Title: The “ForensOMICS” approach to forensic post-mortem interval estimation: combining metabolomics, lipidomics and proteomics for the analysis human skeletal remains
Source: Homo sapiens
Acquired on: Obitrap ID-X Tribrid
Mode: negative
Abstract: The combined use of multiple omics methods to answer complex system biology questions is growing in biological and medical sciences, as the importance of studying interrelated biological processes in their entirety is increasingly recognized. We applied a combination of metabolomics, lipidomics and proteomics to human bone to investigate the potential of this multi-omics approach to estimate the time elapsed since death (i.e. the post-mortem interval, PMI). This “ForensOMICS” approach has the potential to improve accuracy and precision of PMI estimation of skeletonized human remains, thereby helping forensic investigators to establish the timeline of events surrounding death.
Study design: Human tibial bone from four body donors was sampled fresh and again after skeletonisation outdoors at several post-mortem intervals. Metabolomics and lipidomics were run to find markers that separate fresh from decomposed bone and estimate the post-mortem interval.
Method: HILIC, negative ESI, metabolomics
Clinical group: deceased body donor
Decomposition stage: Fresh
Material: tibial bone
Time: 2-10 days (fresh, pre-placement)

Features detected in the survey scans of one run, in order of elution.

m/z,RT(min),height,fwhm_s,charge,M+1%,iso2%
513.298,3.38,3.7e4,4,-,-,-
733.488,3.38,3.6e4,11,1,68,-
691.186,3.38,3.5e4,4,-,-,-
375.255,3.38,3.4e4,9,-,-,-
467.303,3.38,3.3e4,9,-,-,-
718.363,3.38,3.3e4,4,-,-,-
601.376,3.38,3.3e4,6,-,-,-
892.618,3.38,3.2e4,6,-,-,-
991.421,3.38,3.2e4,5,-,-,-
671.428,3.38,3.1e4,7,-,-,-
709.486,3.39,1.4e5,7,-,-,-
697.522,3.39,1.3e5,7,1,46,-
592.295,3.39,1.3e5,5,1,53,-
439.282,3.39,1.2e5,5,1,31,53
468.313,3.39,1.2e5,5,-,-,-
729.622,3.39,1.1e5,5,1,61,-
439.352,3.39,1.0e5,9,-,-,-
648.368,3.39,1.0e5,8,-,-,-
1011.686,3.39,8.0e4,7,-,-,-
765.549,3.39,7.9e4,19,1,67,-
833.574,3.39,7.9e4,9,1,58,-
807.559,3.39,7.8e4,9,-,-,-
782.508,3.39,7.8e4,13,-,-,-
402.161,3.39,7.6e4,4,-,-,-
633.341,3.39,6.6e4,11,1,46,-
698.447,3.39,6.4e4,9,-,-,-
688.390,3.39,6.4e4,9,-,-,-
422.111,3.39,6.4e4,7,-,-,-
681.454,3.39,6.1e4,8,-,-,-
1009.673,3.39,6.1e4,8,1,81,-
534.282,3.39,5.9e4,5,-,-,-
549.195,3.39,5.3e4,6,-,-,-
1053.701,3.39,5.2e4,13,1,75,-
951.782,3.39,5.1e4,4,-,-,-
1040.725,3.39,4.9e4,12,-,-,-
689.437,3.39,4.8e4,5,-,-,-
409.289,3.39,4.7e4,5,-,-,-
1035.692,3.39,4.7e4,16,-,-,-
377.299,3.39,4.7e4,6,-,-,-
752.494,3.39,4.6e4,10,-,-,-
887.592,3.39,4.5e4,8,-,-,-
897.626,3.39,4.3e4,10,-,-,-
987.674,3.39,3.8e4,18,-,-,-
987.614,3.39,3.8e4,3,-,-,-
1025.668,3.39,3.5e4,11,1,94,-
452.311,3.39,3.5e4,16,-,-,-
723.462,3.39,3.5e4,9,-,-,-
461.361,3.39,3.4e4,4,-,-,-
1051.686,3.39,3.2e4,5,-,-,-
723.538,3.40,8.7e4,18,-,-,-
742.473,3.40,7.2e4,10,-,-,-
846.613,3.40,7.2e4,14,-,-,-
517.388,3.40,6.7e4,6,-,-,-
898.587,3.40,4.1e4,10,-,-,-
739.497,3.40,4.1e4,4,1,56,-
939.629,3.40,4.0e4,7,-,-,-
911.603,3.40,3.6e4,10,-,-,-
750.479,3.40,3.5e4,10,-,-,-
885.583,3.40,3.4e4,6,-,-,-
880.579,3.40,3.3e4,10,-,-,-
841.560,3.40,3.2e4,8,-,-,-
797.502,3.40,3.2e4,13,-,-,-
531.344,3.41,8.1e4,8,1,40,-
509.383,3.42,9.6e4,7,1,40,-
716.456,3.42,7.2e4,8,-,-,-
558.362,3.42,7.0e4,7,-,-,-
642.376,3.42,6.4e4,8,-,-,-
415.232,3.42,5.5e4,4,-,-,-
716.528,3.42,5.2e4,8,-,-,-
480.359,3.42,5.1e4,3,-,-,-
499.354,3.42,4.7e4,5,-,-,-
613.429,3.42,4.7e4,9,-,-,-
886.588,3.42,4.2e4,12,-,-,-
586.324,3.42,4.1e4,9,-,-,-
572.378,3.42,4.0e4,9,-,-,-
938.622,3.42,4.0e4,6,-,-,-
807.524,3.42,3.6e4,9,1,81,-
907.610,3.42,3.3e4,12,-,-,-
477.341,3.42,3.2e4,18,-,-,-
964.676,3.42,3.2e4,18,-,-,-
744.487,3.43,1.6e5,9,1,32,-
717.468,3.43,1.5e5,8,-,-,-
495.367,3.43,1.2e5,8,-,-,-
681.492,3.43,1.2e5,9,1,47,-
845.609,3.43,1.1e5,20,-,-,-
593.365,3.43,9.1e4,8,1,38,-
676.461,3.43,8.4e4,8,-,-,-
724.462,3.43,7.1e4,8,-,-,-
777.549,3.43,6.2e4,15,1,52,-
362.281,3.43,5.8e4,5,-,-,-
1036.694,3.43,5.4e4,12,-,-,-
780.567,3.43,5.1e4,22,-,-,-
585.432,3.43,5.0e4,9,-,-,-
849.489,3.43,4.0e4,5,-,-,-
697.444,3.43,3.9e4,9,-,-,-
994.684,3.43,3.7e4,8,-,-,-
853.561,3.43,3.7e4,14,-,-,-
921.626,3.43,3.5e4,11,-,-,-
783.516,3.43,3.2e4,9,-,-,-
781.506,3.44,1.6e5,11,-,-,-
564.388,3.44,1.2e5,5,1,43,-
372.310,3.44,9.2e4,6,-,-,-
752.530,3.44,5.8e4,5,1,43,-
815.458,3.44,3.6e4,8,-,-,-
841.473,3.45,6.1e4,8,1,60,-
779.493,3.45,4.6e4,14,-,-,-
865.637,3.46,7.2e4,27,-,-,-
799.464,3.46,7.0e4,6,-,-,-
541.336,3.46,4.4e4,6,-,-,-
496.370,3.46,4.3e4,12,-,-,-
825.480,3.49,1.1e5,7,1,54,-
733.173,3.49,4.5e4,5,-,-,-
737.518,3.50,5.9e4,20,-,-,-
719.147,3.50,5.0e4,6,-,-,-
720.147,3.50,4.1e4,4,-,-,-
875.622,3.51,1.2e5,19,1,63,-
750.558,3.51,9.8e4,14,-,-,-
721.144,3.51,3.3e4,5,1,60,-
829.601,3.52,8.8e4,6,1,61,-
825.606,3.52,6.4e4,38,-,-,-
746.166,3.52,6.1e4,5,1,66,35
803.565,3.52,5.7e4,17,1,53,-
738.520,3.52,4.2e4,15,-,-,-
843.593,3.52,4.2e4,8,-,-,-
524.370,3.52,3.2e4,3,-,-,-
721.523,3.53,1.1e5,18,-,-,-
823.464,3.53,3.3e4,7,-,-,-
871.612,3.55,5.2e4,8,1,53,-
615.424,3.55,4.8e4,5,-,-,-
866.641,3.55,3.7e4,30,-,-,-
860.630,3.56,9.9e4,13,-,-,-
852.625,3.56,8.2e4,27,-,-,-
541.372,3.56,7.8e4,8,-,-,-
639.445,3.56,5.8e4,14,1,50,-
655.352,3.56,4.2e4,8,-,-,-
869.631,3.56,3.8e4,8,-,-,-
471.258,3.57,3.2e4,5,-,-,-
495.219,3.58,1.1e5,6,1,35,-
855.616,3.58,8.0e4,9,1,65,-
444.222,3.58,7.7e4,5,-,-,-
466.243,3.58,7.1e4,5,-,-,-
763.461,3.58,5.5e4,3,1,68,-
722.527,3.58,4.2e4,33,-,-,-
571.434,3.58,3.3e4,7,-,-,-
818.550,3.59,4.2e4,9,-,-,-
589.430,3.60,7.9e4,7,1,40,-
834.545,3.60,3.5e4,14,-,-,-
859.626,3.61,1.5e5,17,-,-,-
861.568,3.61,4.6e4,15,-,-,-
809.611,3.62,1.2e5,22,1,66,-
869.592,3.62,3.5e4,12,-,-,-
913.580,3.63,1.6e5,6,1,58,-
641.461,3.63,5.7e4,13,1,39,-
747.538,3.64,1.3e5,25,1,49,-
877.637,3.64,7.1e4,34,1,57,-
632.436,3.64,5.6e4,8,-,-,-
827.586,3.64,4.8e4,15,-,-,-
854.641,3.64,4.7e4,18,-,-,-
606.420,3.64,3.9e4,9,-,-,-
823.464,3.64,3.3e4,10,-,-,-
616.449,3.65,4.8e4,8,-,-,-
853.636,3.67,9.0e4,18,-,-,-
615.445,3.68,1.2e5,8,-,-,-
915.594,3.68,1.1e5,6,1,63,30
978.591,3.68,1.0e5,5,1,66,26
863.622,3.68,8.1e4,33,-,-,-
773.553,3.68,6.6e4,21,1,46,-
605.417,3.68,4.8e4,9,-,-,-
862.574,3.68,4.3e4,12,-,-,-
887.586,3.68,3.9e4,10,1,57,-
719.508,3.68,3.5e4,13,-,-,-
816.538,3.69,4.0e4,9,-,-,-
668.480,3.70,9.3e4,13,-,-,-
594.853,3.70,3.6e4,6,-,-,-
864.625,3.74,5.2e4,10,-,-,-
781.453,3.74,4.5e4,13,-,-,-
577.445,3.74,3.5e4,7,-,-,-
684.467,3.75,8.7e4,14,-,-,-
807.468,3.75,5.2e4,16,-,-,-
701.518,3.75,4.4e4,21,1,41,-
879.652,3.76,1.1e5,19,1,56,-
665.461,3.76,6.8e4,17,1,48,-
682.451,3.76,5.3e4,25,-,-,-
802.588,3.76,4.7e4,23,-,-,-
847.626,3.81,1.5e5,13,1,62,-
693.492,3.81,1.5e5,17,-,-,-
999.730,3.81,1.4e5,9,1,55,19
1015.720,3.81,6.5e4,15,1,70,36
1041.738,3.81,5.5e4,15,-,-,-
779.438,3.81,4.4e4,21,1,57,-
851.621,3.82,1.4e5,30,-,-,-
451.341,3.82,1.0e5,6,1,31,-
753.548,3.82,8.6e4,16,-,-,-
1014.708,3.82,4.6e4,14,-,-,-
991.703,3.82,4.0e4,29,-,-,-
737.554,3.83,7.1e4,10,-,-,-
505.330,3.83,6.9e4,6,1,46,-
997.712,3.83,6.7e4,17,-,-,-
694.495,3.84,6.9e4,17,-,-,-
1030.703,3.84,3.7e4,16,-,-,-
1026.749,3.85,1.0e5,9,1,40,-
841.600,3.87,1.1e5,17,1,50,-
867.616,3.87,1.1e5,32,1,69,-
823.624,3.87,1.0e5,10,1,64,-
727.534,3.87,8.0e4,17,1,51,-
805.453,3.87,5.4e4,14,1,58,-
1029.700,3.87,4.0e4,21,-,-,-
893.632,3.87,3.6e4,21,-,-,-
990.693,3.87,3.2e4,42,-,-,-
745.524,3.87,3.2e4,15,-,-,-
1025.745,3.88,1.6e5,10,-,-,-
708.467,3.88,6.2e4,18,-,-,-
783.469,3.88,4.6e4,7,-,-,-
1042.742,3.88,3.7e4,15,1,50,-
1040.726,3.89,4.2e4,14,-,-,-
1023.729,3.90,8.8e4,17,-,-,-
442.239,3.90,8.5e4,5,1,27,91
773.376,3.90,8.1e4,168,-,-,-
1013.705,3.90,5.9e4,24,-,-,-
839.584,3.90,5.7e4,21,-,-,-
856.579,3.90,4.8e4,8,-,-,-
754.552,3.90,4.6e4,12,-,-,-
973.693,3.90,4.5e4,20,1,64,-
965.687,3.90,4.1e4,12,-,-,-
740.536,3.90,3.2e4,5,-,-,-
835.626,3.91,1.8e5,25,1,55,-
566.245,3.91,1.4e5,6,1,45,87
801.585,3.91,7.8e4,21,-,-,-
709.524,3.91,5.4e4,12,1,45,-
947.679,3.91,3.9e4,31,-,-,-
998.717,3.91,3.7e4,12,-,-,-
446.234,3.91,3.2e4,5,-,-,-
452.268,3.92,1.2e5,6,1,26,63
691.476,3.92,8.0e4,19,1,50,-
850.645,3.92,4.3e4,11,-,-,-
573.413,3.92,3.9e4,6,-,-,-
473.253,3.92,3.4e4,4,-,-,-
1024.732,3.94,4.6e4,29,-,-,-
849.641,3.95,8.0e4,9,-,-,-
571.434,3.95,4.5e4,6,1,44,-
366.086,3.95,3.2e4,33,-,-,-
857.596,3.96,8.9e4,22,1,58,-
1039.723,3.96,5.1e4,33,-,-,-
809.484,3.98,5.2e4,9,-,-,-
767.565,4.02,1.4e5,15,1,54,-
797.611,4.02,6.0e4,9,1,50,-
731.329,4.02,5.8e4,53,-,-,-
1167.694,4.02,3.8e4,9,1,78,-
861.642,4.03,1.0e5,11,1,70,-
883.609,4.03,8.3e4,19,-,-,-
738.558,4.03,3.9e4,9,-,-,-
736.542,4.03,3.9e4,19,-,-,-
423.309,4.04,1.1e5,6,1,31,67
700.461,4.05,4.4e4,15,-,-,-
495.302,4.05,3.3e4,5,-,-,-
459.325,4.06,1.6e5,6,1,34,-
805.580,4.08,7.2e4,17,-,-,-
865.599,4.08,5.3e4,27,-,-,-
361.124,4.08,4.5e4,58,-,-,-
797.448,4.08,4.0e4,13,-,-,-
656.883,4.08,3.2e4,40,-,-,-
794.506,4.08,3.2e4,6,1,41,-
763.571,4.09,1.7e5,39,-,-,-
884.612,4.09,5.8e4,20,-,-,-
451.314,4.09,5.7e4,4,-,-,-
698.526,4.09,5.3e4,16,-,-,-
824.466,4.09,4.3e4,11,-,-,-
726.477,4.10,6.5e4,16,1,54,-
855.578,4.11,5.2e4,39,-,-,-
709.486,4.12,9.3e4,14,-,-,-
715.533,4.14,1.3e5,16,1,48,-
750.558,4.17,1.0e5,22,-,-,-
882.595,4.17,4.0e4,41,-,-,-
723.539,4.18,8.0e4,11,-,-,-
823.464,4.18,4.9e4,17,-,-,-
732.524,4.18,3.8e4,8,-,-,-
789.585,4.21,1.0e5,27,-,-,-
797.611,4.21,6.7e4,10,1,49,-
793.165,4.21,5.4e4,6,-,-,-
691.500,4.21,4.4e4,6,1,28,-
949.695,4.21,3.8e4,20,1,59,-
411.219,4.21,3.2e4,7,-,-,-
724.542,4.22,4.6e4,10,1,30,-
795.163,4.22,4.2e4,7,1,71,-
495.367,4.22,4.1e4,6,1,43,-
820.564,4.22,3.9e4,7,1,74,-
820.184,4.23,5.7e4,7,-,-,-
821.184,4.23,5.2e4,6,1,77,44
794.165,4.23,4.5e4,5,-,-,-
980.707,4.24,4.0e4,15,-,-,-
741.549,4.24,3.5e4,22,-,-,-
641.461,4.25,1.1e5,14,1,48,17
625.466,4.27,1.0e5,18,1,42,-
656.823,4.27,3.9e4,59,-,-,-
505.330,4.28,9.7e4,16,1,51,-
790.589,4.28,5.6e4,24,-,-,-
459.325,4.28,4.3e4,4,-,-,-
564.342,4.29,1.7e5,6,1,43,-
1009.674,4.30,4.5e4,18,-,-,-
1019.698,4.31,1.0e5,23,-,-,-
717.516,4.31,4.5e4,6,-,-,-
735.539,4.33,6.6e4,9,-,-,-
623.450,4.33,4.1e4,6,-,-,-
1020.701,4.34,7.4e4,24,-,-,-
668.479,4.40,1.5e5,17,-,-,-
761.554,4.40,9.5e4,9,1,59,-
507.367,4.40,8.9e4,5,1,32,-
657.448,4.40,7.5e4,14,1,58,-
845.572,4.40,4.6e4,29,-,-,-
887.585,4.40,3.6e4,14,-,-,-
684.467,4.41,1.4e5,19,-,-,-
781.453,4.41,9.2e4,11,1,53,-
459.325,4.42,7.3e4,6,1,35,-
771.559,4.43,3.2e4,12,-,-,-
651.481,4.48,1.7e5,9,1,50,-
412.121,4.48,7.1e4,151,-,-,-
783.467,4.48,5.2e4,13,1,54,-
730.552,4.48,3.8e4,27,1,32,-
686.482,4.48,1.1e5,17,-,-,-
1003.703,4.48,8.7e4,24,-,-,-
659.463,4.48,4.9e4,13,1,50,48
846.578,4.48,4.4e4,20,-,-,-
746.540,4.48,3.5e4,25,-,-,-
871.588,4.49,3.8e4,14,1,72,-
729.550,4.50,7.7e4,26,-,-,-
649.466,4.50,3.9e4,14,-,-,-
712.497,4.51,1.2e5,21,-,-,-
683.463,4.51,1.1e5,16,-,-,-
772.557,4.51,4.0e4,32,-,-,-
809.482,4.52,7.0e4,21,-,-,-
808.472,4.52,6.9e4,19,-,-,-
810.486,4.56,5.4e4,16,-,-,-
713.502,4.56,5.3e4,13,-,-,-
687.481,4.56,4.8e4,16,-,-,-
685.476,4.57,1.0e5,24,-,-,-
588.835,4.58,3.8e4,135,-,-,-
593.403,4.58,7.9e4,7,1,47,-
1153.717,4.58,3.6e4,7,1,81,-
765.585,4.59,1.6e5,12,1,55,13
781.580,4.60,1.1e5,18,1,51,16
522.320,4.64,7.0e4,6,1,40,-
711.486,4.65,7.9e4,17,-,-,-
807.469,4.66,1.0e5,18,-,-,-
771.515,4.66,3.7e4,5,-,-,-
677.497,4.67,1.2e5,12,-,-,-
756.568,4.70,9.2e4,25,1,26,-
678.500,4.70,7.3e4,8,1,20,-
705.516,4.70,5.5e4,6,1,39,-
636.458,4.71,3.8e4,5,-,-,-
755.565,4.73,1.6e5,27,-,-,-
461.304,4.76,4.3e4,5,1,44,-
808.598,4.76,4.3e4,12,-,-,-
762.557,4.77,4.2e4,10,-,-,-
871.650,4.80,3.2e4,10,-,-,-
779.562,4.81,4.4e4,17,-,-,-
611.450,4.81,4.2e4,7,1,51,-
787.570,4.86,9.0e4,10,1,50,-
461.361,4.88,6.0e4,6,1,36,-
841.598,4.88,5.4e4,16,-,-,-
851.584,4.90,4.1e4,21,-,-,-
625.150,4.90,3.3e4,17,-,-,-
895.609,4.91,3.6e4,48,-,-,-
505.330,4.92,4.9e4,6,1,36,-
954.690,4.92,3.3e4,18,-,-,-
737.554,4.93,9.2e4,11,1,48,-
863.583,4.93,5.0e4,13,-,-,-
650.866,4.95,4.9e4,119,-,-,-
723.539,4.96,4.5e4,10,1,57,-
864.584,4.96,3.5e4,20,-,-,-
644.476,4.97,5.5e4,27,1,33,-
805.582,4.97,3.4e4,14,-,-,-
490.388,4.98,3.2e4,6,-,-,-
813.584,4.99,3.9e4,10,-,-,-
660.467,4.99,4.6e4,17,-,-,-
609.450,5.00,7.0e4,7,-,-,-
605.334,5.00,4.9e4,21,-,-,-
643.475,5.01,1.1e5,16,-,-,-
1038.709,5.01,4.6e4,28,-,-,-
889.599,5.01,3.1e4,16,-,-,-
642.484,5.02,4.5e4,6,-,-,-
857.592,5.02,3.8e4,28,1,80,66
761.548,5.03,3.8e4,9,-,-,-
673.523,5.03,3.8e4,8,-,-,-
837.566,5.03,3.4e4,18,-,-,-
749.554,5.04,1.1e5,13,1,54,-
610.453,5.04,3.6e4,6,-,-,-
523.362,5.06,1.1e5,6,1,35,-
831.632,5.06,5.6e4,18,-,-,-
965.648,5.06,3.4e4,8,-,-,-
842.599,5.06,3.3e4,18,-,-,-
637.466,5.09,4.3e4,11,1,49,-
847.588,5.11,9.8e4,13,1,56,-
820.566,5.11,4.7e4,11,-,-,-
889.661,5.16,3.3e4,9,1,49,-
445.258,5.17,1.3e5,175,1,29,-
772.374,5.17,1.3e5,176,-,-,-
560.347,5.17,7.0e4,74,-,-,-
658.288,5.17,3.3e4,38,-,-,-
894.202,5.18,7.0e4,6,1,82,76
776.573,5.18,6.2e4,15,-,-,-
